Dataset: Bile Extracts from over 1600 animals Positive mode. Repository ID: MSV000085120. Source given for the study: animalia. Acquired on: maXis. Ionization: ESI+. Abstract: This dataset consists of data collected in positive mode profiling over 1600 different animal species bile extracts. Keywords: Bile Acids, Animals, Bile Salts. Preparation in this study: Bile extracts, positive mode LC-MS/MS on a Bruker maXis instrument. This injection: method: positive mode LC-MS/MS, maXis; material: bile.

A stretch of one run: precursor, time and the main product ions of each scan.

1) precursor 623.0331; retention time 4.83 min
269.935 555
331.954 920
351.961 841
393.971 1847
413.976 1562
415.972 1200
455.986 1811
475.992 2028
477.990 3882
478.990 640
540.005 9480
541.009 1227
558.016 3057
623.033 10000

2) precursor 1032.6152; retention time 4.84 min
399.325 496
417.335 729
464.282 10000
465.285 2732
466.285 872
479.278 418
482.293 1896
483.297 493
497.289 538
500.296 573

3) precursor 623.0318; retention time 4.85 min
289.946 740
331.954 1164
351.959 1000
393.970 2203
413.977 1386
415.974 1347
455.987 1778
475.993 2221
477.991 3760
478.993 605
540.006 10000
541.009 881
558.014 3119
623.033 8669

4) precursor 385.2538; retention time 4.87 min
121.103 551
149.102 660
175.151 522
183.119 443
205.161 697
219.099 726
255.119 4727
256.122 973
269.128 701
323.146 543
352.223 597
366.300 501
383.238 10000
385.254 4897

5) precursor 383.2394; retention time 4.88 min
105.067 667
145.101 576
159.114 894
163.080 475
173.094 489
240.192 475
255.120 3337
256.126 698
269.131 746
287.199 820
366.298 558
381.188 1417
381.226 1661
383.241 10000

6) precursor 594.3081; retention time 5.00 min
148.003 10000
149.993 512
184.071 765
361.244 538
451.283 952
469.290 914
486.262 7319
487.263 3074
504.269 438
576.289 2382
577.292 966
578.290 508
591.332 476

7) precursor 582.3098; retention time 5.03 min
126.021 10000
147.113 2146
149.131 2742
161.134 1925
175.150 3738
201.165 7891
208.063 5127
215.179 5391
321.253 3240
339.266 7412
340.271 2406
365.193 3762
464.280 9878
465.282 3218

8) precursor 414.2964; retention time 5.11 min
135.116 912
145.103 721
147.114 945
149.131 663
159.124 724
161.133 1044
199.149 736
213.161 528
215.178 645
255.207 751
321.256 854
339.262 681
356.292 745
414.297 10000

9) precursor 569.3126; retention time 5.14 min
104.107 405
184.072 3582
185.070 410
453.330 6528
454.334 1770
471.342 10000
472.343 3154
473.351 610
489.355 3396
490.357 1198

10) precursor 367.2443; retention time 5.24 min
137.092 787
154.125 742
170.182 748
171.057 847
184.077 912
192.134 1464
201.167 807
237.120 1024
292.233 840
302.124 945
305.196 775
365.227 1470
365.269 754
367.240 10000

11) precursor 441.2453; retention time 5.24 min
104.109 717
105.068 556
107.084 575
125.063 584
132.102 679
159.028 1395
200.108 594
201.168 665
239.124 655
263.094 773
438.222 556
439.224 989
439.252 1975
441.248 10000

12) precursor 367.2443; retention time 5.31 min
106.075 384
119.084 748
133.098 471
137.058 414
137.128 370
145.101 424
149.099 668
157.105 564
161.096 444
255.180 411
325.268 1088
365.193 1930
365.230 3872
367.245 10000

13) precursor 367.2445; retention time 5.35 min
119.086 447
121.099 428
137.091 320
159.116 284
161.131 322
163.092 290
163.120 298
185.096 450
203.145 287
227.139 659
319.153 368
325.272 986
365.224 2173
367.245 10000

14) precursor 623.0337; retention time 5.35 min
289.942 738
331.953 897
351.957 571
393.972 2381
413.976 1355
415.973 1262
455.986 1830
475.993 2043
477.987 3109
539.920 565
540.007 10000
541.008 1187
558.016 2858
623.031 8847

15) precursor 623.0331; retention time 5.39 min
289.943 1036
321.206 844
331.953 1075
351.961 1372
393.966 2452
413.976 1561
415.969 1308
455.982 2194
475.992 2572
477.992 4424
540.005 9583
541.004 1092
558.016 3508
623.034 10000

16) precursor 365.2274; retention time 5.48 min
107.085 440
131.082 795
147.084 445
157.104 488
159.118 635
173.130 907
205.196 583
233.144 535
257.147 574
259.097 591
347.228 605
363.185 847
363.215 704
365.227 10000

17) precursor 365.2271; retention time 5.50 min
109.101 272
119.089 328
121.078 312
137.095 288
157.097 323
159.114 278
192.141 296
197.130 421
199.147 368
213.162 269
255.188 275
363.178 341
363.205 326
365.229 10000

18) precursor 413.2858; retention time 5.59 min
121.100 645
125.095 603
133.104 960
137.058 1365
147.108 709
157.094 757
159.111 896
184.070 896
185.091 603
189.169 811
291.157 613
411.198 1456
411.269 5830
413.287 10000

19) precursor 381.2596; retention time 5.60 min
99.086 728
119.049 970
143.083 794
159.119 735
161.134 875
179.104 1022
215.170 809
247.180 845
333.168 757
379.162 1096
379.217 2361
379.245 1500
379.312 941
381.255 10000

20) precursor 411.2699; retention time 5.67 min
113.094 222
119.082 339
135.114 286
140.075 279
166.121 296
195.086 238
201.159 238
241.200 205
278.214 289
283.173 301
359.194 258
380.224 267
409.253 1257
411.271 10000

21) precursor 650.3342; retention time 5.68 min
148.004 7808
150.004 984
169.047 931
184.066 895
323.214 1426
349.195 787
361.251 918
486.264 10000
487.272 3469
488.265 1270
507.308 2330
525.318 2715
632.323 1693
650.331 1104

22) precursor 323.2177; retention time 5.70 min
108.074 691
133.092 674
138.018 853
184.084 665
195.103 887
197.141 665
227.041 776
231.141 819
234.136 828
247.127 785
266.121 674
321.202 2133
321.327 691
323.214 10000

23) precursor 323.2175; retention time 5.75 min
121.100 2967
131.083 1868
137.058 2443
145.110 2443
150.081 2217
165.088 2008
192.094 2025
201.166 2008
232.178 2339
248.163 2356
262.180 2810
290.176 10000
291.185 2618
321.199 3177

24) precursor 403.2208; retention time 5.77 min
95.080 1123
98.068 656
107.084 693
171.085 530
171.117 667
184.070 661
187.147 871
204.059 640
213.108 609
269.140 776
326.178 535
365.207 540
367.244 10000
368.238 1605

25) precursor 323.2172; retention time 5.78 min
146.101 721
150.090 715
181.085 976
207.137 928
230.156 735
244.162 742
260.167 907
262.177 852
263.183 708
272.157 1704
290.174 2289
291.188 694
321.206 1182
323.217 10000

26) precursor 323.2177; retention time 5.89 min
105.066 368
123.117 364
135.116 476
137.059 467
137.096 377
173.130 476
176.103 422
178.080 499
195.098 3557
209.116 866
276.157 377
291.176 355
321.192 1087
323.218 10000

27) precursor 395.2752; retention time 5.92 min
307.222 440
347.181 1239
375.219 516
393.224 8989
395.274 10000

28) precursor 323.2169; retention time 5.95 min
133.094 869
152.061 3772
153.070 5566
168.061 1310
171.079 875
215.028 1382
228.096 3337
229.095 1472
233.034 10000
251.047 5210
321.158 815
321.200 3862
321.317 779
323.219 7056

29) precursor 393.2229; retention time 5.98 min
95.078 959
125.097 1055
137.097 849
147.116 1203
231.207 1270
249.224 967
347.182 1439
350.066 900
360.214 834
391.144 812
391.216 1653
391.246 1476
391.347 1033
393.225 10000

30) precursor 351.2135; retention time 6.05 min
95.086 811
108.010 632
121.095 796
134.099 759
135.113 1154
141.015 588
184.069 744
214.134 595
259.120 677
265.144 699
279.197 618
349.205 1279
349.237 2754
351.211 10000

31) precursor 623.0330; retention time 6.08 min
184.072 2482
289.941 1058
331.952 1402
353.956 982
393.973 2006
413.977 1113
415.962 1019
455.986 2625
475.998 2118
477.989 3796
540.006 10000
541.008 1661
558.018 3652
623.034 9268

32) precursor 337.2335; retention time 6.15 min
101.018 732
107.080 700
109.090 970
178.087 748
184.071 700
209.115 2363
215.174 732
220.133 1177
276.195 2355
304.154 795
304.191 1694
305.186 1527
335.199 1146
337.233 10000

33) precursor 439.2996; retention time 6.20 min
125.099 514
127.048 1193
138.044 508
164.089 573
171.077 779
246.230 502
371.153 514
373.242 797
392.258 573
402.111 502
405.268 490
437.198 609
437.282 779
439.299 10000

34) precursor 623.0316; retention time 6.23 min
184.073 1202
321.204 1182
323.220 2668
351.961 1323
393.968 3251
413.978 2126
415.976 1402
455.985 2786
475.990 2522
477.989 4153
540.005 10000
541.011 1871
558.012 2994
623.028 9944

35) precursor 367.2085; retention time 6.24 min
133.100 1422
137.099 864
145.096 857
163.071 1038
165.122 906
225.109 5884
261.190 997
275.195 941
279.155 1046
309.276 4585
310.288 808
365.201 1937
365.229 2871
367.204 10000

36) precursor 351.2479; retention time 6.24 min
109.103 931
121.090 878
155.084 603
161.135 740
184.054 1160
184.077 2306
187.143 641
206.122 771
219.174 703
285.148 672
317.210 733
323.191 679
349.228 5474
351.247 10000

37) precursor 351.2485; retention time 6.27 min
102.941 306
111.081 319
121.063 529
121.101 784
133.093 306
135.114 379
173.128 439
198.089 310
206.122 314
237.115 374
290.252 370
349.194 603
349.229 1240
351.249 10000

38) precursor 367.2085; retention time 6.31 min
109.098 661
114.090 461
123.083 724
131.081 490
151.080 1328
176.145 467
195.137 496
225.108 461
237.025 456
237.108 1567
247.201 1675
279.158 518
309.267 1202
365.227 10000

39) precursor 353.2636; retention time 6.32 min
95.088 577
105.032 475
111.112 322
135.042 388
135.112 408
167.069 309
173.127 312
175.109 395
183.135 322
184.068 315
288.201 464
297.276 352
351.246 4314
353.262 10000

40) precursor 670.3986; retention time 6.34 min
126.023 2073
161.130 1226
184.076 1183
201.166 3008
208.063 1927
215.177 1500
288.131 1093
321.264 1704
339.270 3174
351.250 1908
353.271 1846
464.281 10000
465.293 2451
466.290 977

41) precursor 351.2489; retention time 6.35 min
97.059 279
108.091 282
133.098 365
134.052 285
176.117 322
184.051 495
193.111 285
258.183 328
279.150 307
288.201 381
317.204 325
349.234 1322
349.345 273
351.249 10000

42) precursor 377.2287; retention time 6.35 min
95.088 596
97.105 322
121.104 344
145.091 355
145.105 433
161.108 322
189.161 333
223.087 340
245.162 407
257.189 378
345.200 392
346.214 344
375.220 892
377.228 10000

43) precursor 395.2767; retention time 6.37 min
95.088 468
109.093 690
117.068 361
123.112 419
149.095 370
149.133 548
156.037 379
217.107 374
224.162 659
263.195 379
273.143 463
393.180 379
393.258 1707
395.275 10000

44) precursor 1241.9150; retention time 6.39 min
429.296 10000
430.299 2781
431.302 404
447.306 2162
448.310 602

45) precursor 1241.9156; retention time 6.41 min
429.295 10000
430.299 2615
431.302 443
447.306 2673
448.310 762

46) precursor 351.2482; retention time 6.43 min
109.099 276
131.085 215
157.071 179
173.143 177
184.076 336
223.131 1851
237.144 567
251.158 890
258.184 365
291.219 211
304.189 224
318.211 199
349.234 708
351.247 10000

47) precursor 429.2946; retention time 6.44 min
95.087 966
105.071 1031
122.105 843
135.121 1407
159.109 892
175.148 1244
184.079 1505
215.175 1432
237.176 1121
371.287 1047
393.269 949
395.229 1121
395.275 1039
429.292 10000

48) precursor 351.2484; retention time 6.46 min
95.075 224
125.000 242
184.073 588
191.109 218
209.114 1013
210.113 295
223.129 1099
224.129 315
252.118 202
286.182 199
318.199 234
349.179 299
349.231 562
351.248 10000

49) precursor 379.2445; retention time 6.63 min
95.087 490
131.087 464
177.036 348
195.117 343
225.106 785
239.172 366
251.101 383
261.086 348
275.093 366
329.108 352
335.186 343
346.235 455
377.235 749
379.243 10000

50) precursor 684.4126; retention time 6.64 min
126.022 1423
177.130 1199
184.073 2285
201.165 3274
208.059 1150
215.178 1364
321.247 2285
337.233 3403
339.263 3594
351.246 3071
352.249 1062
353.257 1076
464.280 10000
465.286 3284

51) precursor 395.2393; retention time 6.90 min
151.073 761
211.049 605
225.114 1393
237.111 751
238.101 713
239.115 626
253.147 524
265.147 1047
285.172 491
303.180 1393
321.214 535
362.270 529
393.259 2817
395.238 10000

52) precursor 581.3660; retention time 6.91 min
184.074 1191
211.041 633
241.104 692
281.137 665
303.180 739
307.215 819
323.207 1329
325.219 644
379.236 840
381.256 617
578.346 670
579.292 665
579.358 2330
581.358 10000

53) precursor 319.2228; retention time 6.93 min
95.065 850
105.069 632
107.088 834
109.103 692
119.061 587
131.092 579
208.109 564
217.198 714
235.208 1285
260.193 677
288.161 564
289.232 571
292.231 632
319.222 10000

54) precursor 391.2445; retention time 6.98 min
107.088 350
133.097 329
151.071 355
170.038 367
177.126 350
184.074 861
187.084 355
187.150 454
215.184 497
330.292 320
371.285 341
389.239 631
389.275 445
391.244 10000

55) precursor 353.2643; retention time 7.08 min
119.087 567
167.014 612
184.073 1804
223.051 521
231.212 528
291.193 860
291.221 547
292.211 567
303.137 560
313.204 495
331.216 1740
332.202 867
351.240 964
353.262 10000

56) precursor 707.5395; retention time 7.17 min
184.073 3188
185.074 573
353.263 737
365.265 10000
366.270 2129
367.274 532
379.270 585

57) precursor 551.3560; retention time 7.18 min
184.072 908
197.081 2542
209.111 1311
225.105 1639
244.120 1204
257.098 5342
272.157 864
285.130 2561
349.231 1400
350.230 914
377.216 908
548.351 1041
549.336 2793
551.355 10000

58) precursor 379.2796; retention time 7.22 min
96.083 231
107.072 241
133.068 245
137.098 241
167.021 245
177.095 238
264.215 294
318.774 266
339.218 457
347.190 262
357.230 376
377.229 365
377.265 1114
379.278 10000

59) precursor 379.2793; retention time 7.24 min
125.005 549
128.063 496
145.087 526
147.123 946
164.987 572
165.122 504
184.073 1007
199.157 504
279.174 572
339.209 854
357.202 511
377.218 999
377.273 1556
379.282 10000

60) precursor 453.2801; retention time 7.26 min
95.085 634
113.027 403
125.094 403
133.110 393
135.121 487
169.010 364
169.046 1141
229.164 384
285.244 851
303.171 403
331.231 374
450.297 378
451.294 1848
453.281 10000

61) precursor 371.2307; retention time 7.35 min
97.100 741
107.082 748
109.096 837
111.073 611
121.103 563
135.123 687
147.107 851
164.987 549
184.071 1132
189.161 576
215.175 700
335.252 10000
336.250 1304
368.420 693

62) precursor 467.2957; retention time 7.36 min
95.087 219
108.073 210
173.117 172
183.063 1744
184.071 484
227.136 165
239.071 165
239.092 378
285.239 709
286.240 257
335.220 186
464.268 167
465.320 1272
467.295 10000

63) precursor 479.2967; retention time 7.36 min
169.047 1133
183.064 264
185.048 299
197.073 278
211.095 1129
225.106 500
226.116 301
311.255 549
349.230 385
393.213 285
476.295 399
477.296 818
477.325 728
479.297 10000

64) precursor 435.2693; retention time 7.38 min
169.046 10000
170.050 1395
183.057 454
289.213 1010
433.297 780

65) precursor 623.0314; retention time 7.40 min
289.943 766
331.954 757
351.959 1075
393.974 1943
413.975 831
415.971 1179
455.991 1887
475.989 2205
477.985 2908
540.006 10000
540.994 1196
558.012 2876
621.398 1475
623.030 7021

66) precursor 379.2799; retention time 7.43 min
112.077 201
140.070 642
149.136 218
166.081 258
184.077 497
236.204 196
320.201 183
331.218 193
347.193 180
377.254 379
379.278 10000

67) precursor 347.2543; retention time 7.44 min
105.070 605
121.062 537
133.095 582
135.113 1255
151.026 574
157.102 522
161.133 816
177.129 559
213.994 574
245.213 582
263.241 544
317.232 726
345.225 786
347.251 10000

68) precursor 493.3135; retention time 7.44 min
129.075 504
149.131 638
168.124 518
183.064 4495
184.072 546
199.060 1183
215.143 468
225.097 592
239.093 605
241.105 495
311.259 3418
333.252 537
491.333 2673
493.315 10000

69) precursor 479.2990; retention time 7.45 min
121.103 2917
169.047 5000
184.074 5834
185.041 3425
192.098 2315
197.077 10000
211.091 4699
213.111 2639
225.110 2963
235.099 2315
285.229 2199
363.252 2778
461.326 2315
477.324 8078

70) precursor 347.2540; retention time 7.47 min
105.075 674
109.100 1134
111.082 674
121.105 728
147.120 639
151.113 985
161.127 478
184.092 471
245.217 496
263.239 501
299.183 555
316.232 490
345.226 728
347.256 10000

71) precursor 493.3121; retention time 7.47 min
95.083 90
140.068 80
181.076 95
183.062 1447
184.047 68
184.070 176
199.052 74
217.112 74
227.085 85
239.086 170
311.252 490
312.269 188
491.329 382
493.311 10000

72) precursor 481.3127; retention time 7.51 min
109.064 346
147.120 281
169.050 712
184.065 604
185.045 496
195.100 388
197.075 1892
211.205 284
253.100 431
285.235 848
349.230 371
479.256 1163
479.333 4578
481.312 10000

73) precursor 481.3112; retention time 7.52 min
109.098 366
111.077 326
143.069 362
161.076 362
183.061 443
197.075 1304
212.106 338
213.073 483
223.156 330
253.110 362
285.229 692
307.232 350
479.329 5127
481.313 10000

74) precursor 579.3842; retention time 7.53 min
184.072 1104
225.107 6309
253.140 1143
265.101 1110
285.130 10000
286.125 1534
301.193 1039
301.216 1437
313.165 1567
377.268 2686
378.278 1281
576.360 1064
577.365 3887
579.384 4578

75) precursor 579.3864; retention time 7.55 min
184.069 902
225.115 3118
253.134 1088
268.111 730
269.107 690
271.119 995
272.146 707
285.129 10000
286.130 1221
301.208 765
349.239 818
377.266 1981
577.368 2458
579.384 4473

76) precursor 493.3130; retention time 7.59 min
169.047 541
183.064 1272
184.072 1060
195.059 697
211.091 2236
225.066 558
225.107 898
227.092 1004
311.228 513
311.254 864
349.233 903
449.302 535
491.338 2225
493.314 10000

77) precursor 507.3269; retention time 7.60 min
107.086 145
184.072 205
197.077 2263
199.051 142
211.061 241
212.069 176
213.070 162
239.091 372
253.106 381
264.254 220
311.254 984
333.251 174
505.331 770
507.324 10000

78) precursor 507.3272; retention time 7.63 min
165.027 223
197.076 2583
211.061 603
213.066 213
239.084 576
241.101 264
264.258 334
277.216 228
305.203 211
311.257 1107
335.262 215
505.240 271
505.351 1201
507.326 10000

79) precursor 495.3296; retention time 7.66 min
133.102 183
151.110 184
183.063 217
211.096 1298
212.094 240
245.225 177
267.118 435
285.239 834
367.280 217
457.320 160
492.324 162
493.236 346
493.346 1329
495.331 10000

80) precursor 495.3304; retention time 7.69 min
109.057 487
133.100 531
135.118 657
165.123 678
184.070 498
197.075 2260
211.097 1576
215.172 514
299.224 684
313.256 558
492.333 662
493.253 903
493.343 6646
495.326 10000

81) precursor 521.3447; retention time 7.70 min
148.005 1299
184.074 1196
209.076 1455
211.091 742
225.074 4778
225.115 855
227.089 1564
228.089 936
253.093 931
267.120 687
519.264 752
519.307 1385
519.365 801
521.342 10000

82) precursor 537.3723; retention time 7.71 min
200.951 764
225.075 1328
225.108 3721
241.080 764
241.107 1180
253.144 1155
269.103 795
311.288 1084
335.252 2676
336.244 1078
496.341 885
534.358 828
535.351 3330
537.377 10000

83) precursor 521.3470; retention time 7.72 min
147.970 548
148.001 723
209.117 522
211.094 3252
225.075 2289
226.068 640
255.127 587
267.123 579
293.168 495
311.255 1688
333.219 706
333.239 894
519.334 1504
521.345 10000

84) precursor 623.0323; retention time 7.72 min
184.073 1126
289.944 1120
331.952 1064
393.964 1705
413.982 1338
415.965 2132
455.988 2511
475.996 2286
477.992 2760
540.006 10000
558.015 4260
621.396 2855
621.442 1792
623.033 8322

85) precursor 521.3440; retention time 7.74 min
148.000 367
209.077 226
211.094 3049
225.071 678
239.092 224
245.135 248
253.114 224
255.123 437
267.119 599
311.259 680
486.266 245
519.320 379
519.366 527
521.342 10000

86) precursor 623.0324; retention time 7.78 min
289.935 1698
331.951 1235
393.969 3218
413.976 1286
415.978 1650
455.981 2316
475.999 2544
477.983 4451
540.007 10000
541.014 1289
558.015 3991
620.409 1442
621.399 1912
623.034 9136

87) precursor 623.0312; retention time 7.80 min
331.954 1551
351.954 1088
393.967 2271
413.975 1712
415.971 2431
455.988 1921
475.993 2002
477.994 3641
540.008 10000
541.008 1596
558.018 3283
621.391 1723
621.423 1534
623.031 8768

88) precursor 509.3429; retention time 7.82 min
169.049 414
211.091 323
225.109 2805
239.098 258
256.267 611
259.157 357
281.137 447
283.262 299
285.239 858
339.279 256
349.239 276
506.351 350
507.325 3057
509.342 10000

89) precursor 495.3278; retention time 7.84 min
95.083 117
178.090 97
183.061 1506
184.065 259
199.057 224
217.108 205
227.107 90
237.115 93
239.089 305
313.270 794
349.245 82
461.305 89
493.348 634
495.325 10000

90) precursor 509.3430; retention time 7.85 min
123.122 593
211.093 2554
219.199 525
225.114 1711
228.217 675
241.101 494
256.261 529
281.139 735
285.231 546
377.258 533
471.351 499
507.330 2761
507.361 2617
509.346 10000

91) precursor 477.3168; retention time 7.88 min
183.061 692
197.077 4470
211.093 10000
212.097 1029
225.109 895
475.318 489
477.321 1177
